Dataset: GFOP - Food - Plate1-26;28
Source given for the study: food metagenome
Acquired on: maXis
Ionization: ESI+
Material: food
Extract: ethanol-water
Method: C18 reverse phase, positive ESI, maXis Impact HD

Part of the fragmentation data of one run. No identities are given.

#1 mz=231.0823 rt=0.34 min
mass/charge     rel_int
    70.0644       0.189
    96.0792       0.084
    98.0599       0.045
   114.0522       0.085
   114.0905       0.055
   142.0848       1.000
   143.0866       0.100
   229.1540       0.703
   231.0832       0.119

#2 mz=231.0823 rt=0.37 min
mass/charge     rel_int
    70.0639       0.107
    96.0798       0.070
    98.0592       0.044
   114.0525       0.086
   114.0889       0.040
   124.0735       0.037
   142.0840       1.000
   143.0874       0.072
   170.0795       0.032
   229.1529       0.767
   231.0822       0.054

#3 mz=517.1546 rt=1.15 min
mass/charge     rel_int
   135.0432       0.039
   145.0255       0.037
   163.0367       1.000
   164.0413       0.134
   249.0461       0.043
   269.0749       0.038
   295.0584       0.235
   296.0580       0.037

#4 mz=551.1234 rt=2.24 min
mass/charge     rel_int
   135.0428       0.061
   145.0251       0.063
   163.0371       1.000
   164.0407       0.113
   195.0861       0.047
   213.0048       0.044
   231.0153       0.042
   237.0059       0.037
   255.0150       0.039
   273.0290       0.046
   393.0481       0.085
   405.0727       0.056
   411.0586       0.172
   429.0689       0.115

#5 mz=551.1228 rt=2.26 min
mass/charge     rel_int
   135.0421       0.059
   145.0261       0.034
   163.0370       1.000
   164.0395       0.109
   231.0163       0.052
   249.0280       0.035
   273.0259       0.040
   361.0425       0.032
   387.0569       0.047
   393.0485       0.075
   405.0727       0.049
   411.0581       0.137
   429.0683       0.124
   430.0707       0.034

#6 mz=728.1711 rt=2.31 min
mass/charge     rel_int
   163.0371       0.305
   164.0407       0.032
   355.1011       0.037
   374.0753       0.045
   376.0986       0.031
   377.0834       1.000
   378.0861       0.128

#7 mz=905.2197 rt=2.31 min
mass/charge     rel_int
   163.0369       1.000
   164.0405       0.101
   303.0486       0.128
   374.0749       0.664
   375.0747       0.074
   429.0678       0.049
   551.1220       0.482
   551.6254       0.270
   552.1258       0.119
   553.1249       0.041
   567.1022       0.051
   585.1133       0.173
   747.1465       0.220
   748.1472       0.109

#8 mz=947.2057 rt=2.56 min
mass/charge     rel_int
   303.0487       1.000
   304.0524       0.132
   465.1024       0.590
   466.1054       0.118

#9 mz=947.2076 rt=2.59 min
mass/charge     rel_int
   303.0488       1.000
   304.0510       0.137
   465.1024       0.587
   466.1045       0.148

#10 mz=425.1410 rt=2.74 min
mass/charge     rel_int
   219.0157       0.051
   303.0470       0.208
   304.0530       0.055
   425.1419       1.000

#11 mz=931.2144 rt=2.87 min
mass/charge     rel_int
   287.0538       0.282
   288.0579       0.049
   303.0483       1.000
   304.0523       0.139
   449.1070       0.219
   450.1093       0.038
   465.1017       0.510
   466.1061       0.109
   767.1468       0.031

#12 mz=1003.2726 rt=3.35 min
mass/charge     rel_int
   331.0802       1.000
   332.0834       0.177
   333.0856       0.034
   493.1335       0.635
   494.1365       0.154

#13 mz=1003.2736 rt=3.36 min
mass/charge     rel_int
   331.0797       1.000
   332.0836       0.186
   493.1333       0.546
   494.1361       0.145
   495.1397       0.033

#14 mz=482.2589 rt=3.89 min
mass/charge     rel_int
   135.1145       0.277
   153.1251       1.000
   154.1307       0.183
   185.0355       0.086
   191.0324       0.076
   252.0907       0.144
   303.0479       0.434
   304.0507       0.215
   317.0663       0.412
   318.0689       0.170
   319.0442       0.220
   331.0878       0.126
   335.0942       0.430
   355.1740       0.165

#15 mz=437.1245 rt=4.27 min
mass/charge     rel_int
   135.1153       0.112
   153.0139       0.041
   153.1266       0.287
   191.0328       0.077
   193.1183       0.046
   245.0626       0.073
   273.0735       0.054
   288.0580       0.068
   289.0554       0.205
   303.0500       0.113
   355.1715       0.197
   389.1511       0.038
   397.1829       1.000
   398.1885       0.061

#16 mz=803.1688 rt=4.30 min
mass/charge     rel_int
   153.0161       0.297
   269.0433       0.081
   295.0227       1.000
   296.0257       0.184
   297.0284       0.034
   403.0436       0.044
   431.0388       0.033
   449.0500       0.192
   450.0525       0.058
   467.0591       0.068
   641.1111       0.031

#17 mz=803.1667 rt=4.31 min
mass/charge     rel_int
   153.0163       0.263
   269.0423       0.071
   295.0225       1.000
   296.0264       0.149
   297.0271       0.033
   403.0435       0.047
   449.0511       0.177
   450.0546       0.039
   467.0628       0.043
   641.1143       0.034

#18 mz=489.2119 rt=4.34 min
mass/charge     rel_int
    85.0275       0.067
   109.0289       0.043
   167.0676       0.509
   168.0724       0.059
   207.0651       0.047
   286.0415       0.082
   287.0544       1.000
   288.0577       0.190
   289.0641       0.046
   291.0869       0.046
   315.0478       0.067
   331.0798       0.329
   347.0760       0.875
   348.0826       0.105

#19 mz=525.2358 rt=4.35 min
mass/charge     rel_int
    81.0694       0.046
   137.0580       0.313
   138.0613       0.051
   146.0574       0.088
   161.0594       0.076
   167.0686       1.000
   168.0728       0.072
   174.0530       0.051
   179.0670       0.407
   180.0720       0.050
   181.0885       0.072
   193.0829       0.124
   211.0949       0.101
   291.2685       0.044

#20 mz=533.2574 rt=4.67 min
mass/charge     rel_int
   146.0574       0.124
   174.0524       0.049
   191.0672       0.054
   279.0327       0.041
   331.0802       0.812
   332.0831       0.140
   371.2052       0.061
   533.2571       1.000

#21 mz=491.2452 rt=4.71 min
mass/charge     rel_int
   151.0747       0.056
   287.0566       0.126
   288.0529       0.054
   331.0815       0.271
   332.0804       0.050
   491.2452       1.000

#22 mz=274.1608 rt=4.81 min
mass/charge     rel_int
    98.9738       0.050
   119.0472       0.135
   137.0240       0.091
   147.0432       0.420
   148.0457       0.063
   153.0166       1.000
   154.0206       0.104
   158.9945       0.096
   189.0528       0.054

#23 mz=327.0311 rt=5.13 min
mass/charge     rel_int
   137.0040       0.047
   237.0386       0.130
   250.0629       0.073
   256.0512       0.052
   271.0378       0.073
   282.0342       0.179
   283.0399       0.149
   327.0307       1.000

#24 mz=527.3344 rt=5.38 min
mass/charge     rel_int
   525.3196       0.236
   527.3339       1.000

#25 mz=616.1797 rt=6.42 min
mass/charge     rel_int
   283.0151       0.055
   331.9554       0.031
   337.2745       0.037
   393.9713       0.040
   415.9767       0.036
   455.9892       0.048
   475.9957       0.063
   477.9938       0.037
   540.0033       0.178
   557.1641       0.285
   558.0153       0.067
   558.1678       0.157
   614.1832       0.067
   616.1776       1.000

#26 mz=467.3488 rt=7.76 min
mass/charge     rel_int
   303.0474       0.193
   465.3327       0.041
   467.3478       1.000

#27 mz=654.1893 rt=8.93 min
mass/charge     rel_int
   494.1490       0.154
   495.1509       0.057
   496.1477       0.062
   522.1428       0.057
   594.1669       1.000
   595.1720       0.402
   596.1704       0.329
   597.1678       0.159
   654.1923       0.035

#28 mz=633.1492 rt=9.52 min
mass/charge     rel_int
   223.0625       0.062
   225.0617       0.043
   287.0089       0.057
   301.0608       0.052
   356.0730       0.054
   357.0627       0.088
   358.0688       0.058
   633.1474       1.000

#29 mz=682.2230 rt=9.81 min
mass/charge     rel_int
   494.1532       0.164
   495.1536       0.049
   496.1458       0.069
   520.1319       0.249
   521.1369       0.086
   522.1361       0.101
   523.1410       0.059
   524.1429       0.041
   622.2009       1.000
   623.2019       0.418
   624.1998       0.440
   625.2010       0.164
   626.2083       0.054
   682.2180       0.153

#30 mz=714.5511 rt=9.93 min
mass/charge     rel_int
   184.0717       0.374
   233.2256       0.070
   245.2273       0.056
   250.2518       0.179
   262.2514       1.000
   263.2571       0.308
   272.2543       0.059
   280.2632       0.141
   339.2881       0.065
   516.4767       0.241
   517.4844       0.084
   534.4937       0.128
   575.5048       0.083
   697.5544       0.061

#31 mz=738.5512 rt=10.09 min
mass/charge     rel_int
   184.0724       0.130
   185.0714       0.014
   738.5498       1.000

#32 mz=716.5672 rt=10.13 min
mass/charge     rel_int
   121.0995       0.054
   135.1174       0.050
   184.0713       0.420
   264.2678       0.119
   272.2562       0.102
   282.2801       0.281
   283.2803       0.054
   325.2739       0.056
   518.4935       0.056
   536.5022       1.000
   537.5089       0.376
   538.5074       0.051
   554.5178       0.303
   555.5140       0.078
